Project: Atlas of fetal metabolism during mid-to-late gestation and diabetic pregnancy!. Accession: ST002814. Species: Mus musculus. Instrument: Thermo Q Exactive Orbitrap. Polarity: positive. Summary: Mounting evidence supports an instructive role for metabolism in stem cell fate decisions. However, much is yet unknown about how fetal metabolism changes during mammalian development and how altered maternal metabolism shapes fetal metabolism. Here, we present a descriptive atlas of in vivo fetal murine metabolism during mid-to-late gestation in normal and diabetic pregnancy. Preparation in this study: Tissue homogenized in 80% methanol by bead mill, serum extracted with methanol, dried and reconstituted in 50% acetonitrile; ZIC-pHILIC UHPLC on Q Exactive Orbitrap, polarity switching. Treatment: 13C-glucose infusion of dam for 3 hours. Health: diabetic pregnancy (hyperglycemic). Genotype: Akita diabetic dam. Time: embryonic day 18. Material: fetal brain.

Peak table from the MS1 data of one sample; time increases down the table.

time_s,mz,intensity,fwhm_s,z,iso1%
1025,660.6811,5.5e4,31,-,-
1025,262.8552,5.2e4,28,-,-
1025,522.7696,5.1e4,52,-,-
1025,398.7692,4.4e4,48,-,-
1025,362.8109,4.2e4,42,-,-
1025,354.7791,3.5e4,24,-,-
1025,624.7237,3.5e4,52,1,31
1025,440.7852,3.2e4,21,-,-
1025,160.9554,3.1e4,28,-,-
1025,240.8733,3.0e4,24,-,-
1025,462.7670,2.9e4,52,-,-
1025,722.6810,2.8e4,28,-,-
1025,860.5942,2.2e4,21,-,-
1025,524.7675,2.0e4,52,-,-
1025,424.8110,1.6e4,31,-,-
1025,160.9067,1.6e4,24,-,-
1025,400.7671,1.6e4,35,-,-
1025,98.9262,1.5e4,24,-,-
1025,290.0041,1.5e4,42,-,-
1025,684.6926,1.4e4,31,-,-
1025,692.6800,1.3e4,24,-,-
1025,782.6176,1.3e4,42,-,-
1025,498.7253,1.2e4,42,-,-
1025,946.5751,1.1e4,31,-,-
1025,578.6974,1.1e4,24,-,-
1025,112.9314,1.1e4,80,-,-
1025,598.6808,1.1e4,52,-,-
1025,842.6135,1.0e4,17,-,-
1025,198.8983,1.0e4,14,-,-
1025,808.6623,9.9e3,42,-,-
1025,783.6492,8.5e3,21,-,-
1025,160.9101,8.3e3,20,-,-
1025,603.7152,8.1e3,35,-,-
1025,664.6793,8.1e3,45,-,-
1025,546.7494,8.0e3,56,-,-
1025,342.8271,7.8e3,62,-,-
1025,602.7158,7.6e3,31,-,-
1025,826.6373,7.2e3,35,-,-
1025,775.6623,7.1e3,24,-,-
1025,795.6394,6.4e3,38,-,-
1029,288.0062,9.4e4,42,-,-
1029,438.7873,9.3e4,21,-,-
1029,243.9801,8.0e4,38,-,-
1029,476.7433,6.4e4,24,-,-
1029,198.9225,6.2e4,56,-,-
1029,638.6993,5.8e4,21,-,-
1029,538.7435,5.7e4,21,-,-
1029,277.0942,5.5e4,69,1,14
1029,316.7847,4.7e4,21,-,-
1029,176.9378,4.5e4,21,-,-
1029,560.7252,3.9e4,48,-,-
1029,137.9801,3.9e4,87,-,-
1029,94.9547,3.6e4,14,-,-
1029,640.6978,3.2e4,24,1,36
1029,662.6795,2.9e4,28,-,-
1029,414.7434,2.8e4,24,-,-
1029,760.6373,2.7e4,28,1,36
1029,478.7414,2.6e4,24,-,-
1029,822.6374,2.5e4,24,-,-
1029,540.7413,2.5e4,21,-,-
1029,738.6541,2.3e4,21,-,-
1029,676.6551,2.2e4,24,-,-
1029,421.1724,2.0e4,59,-,-
1029,576.6991,1.9e4,21,-,-
1029,844.6196,1.9e4,31,1,45
1029,370.7533,1.8e4,17,-,-
1029,562.7233,1.8e4,24,-,-
1029,678.6539,1.7e4,17,-,-
1029,862.5926,1.6e4,24,-,-
1029,824.6377,1.6e4,17,-,-
1029,724.6804,1.6e4,28,-,-
1029,157.9794,1.5e4,69,-,-
1029,733.6711,1.4e4,35,-,-
1029,776.6108,1.3e4,14,-,-
1029,356.7770,1.3e4,31,-,-
1029,740.6530,1.3e4,17,1,76
1029,734.6709,1.3e4,24,-,-
1029,838.6105,1.3e4,17,-,-
1029,176.8643,1.2e4,21,-,-
1029,280.8272,1.1e4,17,-,-
1029,611.7022,1.1e4,17,-,-
1029,416.7410,1.1e4,21,-,-
1029,691.6806,1.1e4,21,-,-
1029,682.6621,1.1e4,48,-,-
1029,876.5665,1.1e4,17,-,-
1029,245.9786,1.1e4,56,-,-
1029,960.5500,1.0e4,17,-,-
1029,610.7033,1.0e4,42,-,-
1029,178.9370,9.9e3,14,-,-
1029,698.6358,9.7e3,45,-,-
1029,332.1614,9.5e3,35,-,-
1029,81.9884,9.4e3,17,-,-
1029,200.9208,9.1e3,21,-,-
1029,753.6478,8.7e3,31,-,-
1029,864.5935,8.4e3,31,-,-
1029,791.6375,8.2e3,14,-,-
1029,260.8983,8.2e3,56,-,-
1029,802.6264,8.0e3,14,-,-
1029,619.6888,7.3e3,17,-,-
1029,752.6481,7.0e3,28,-,-
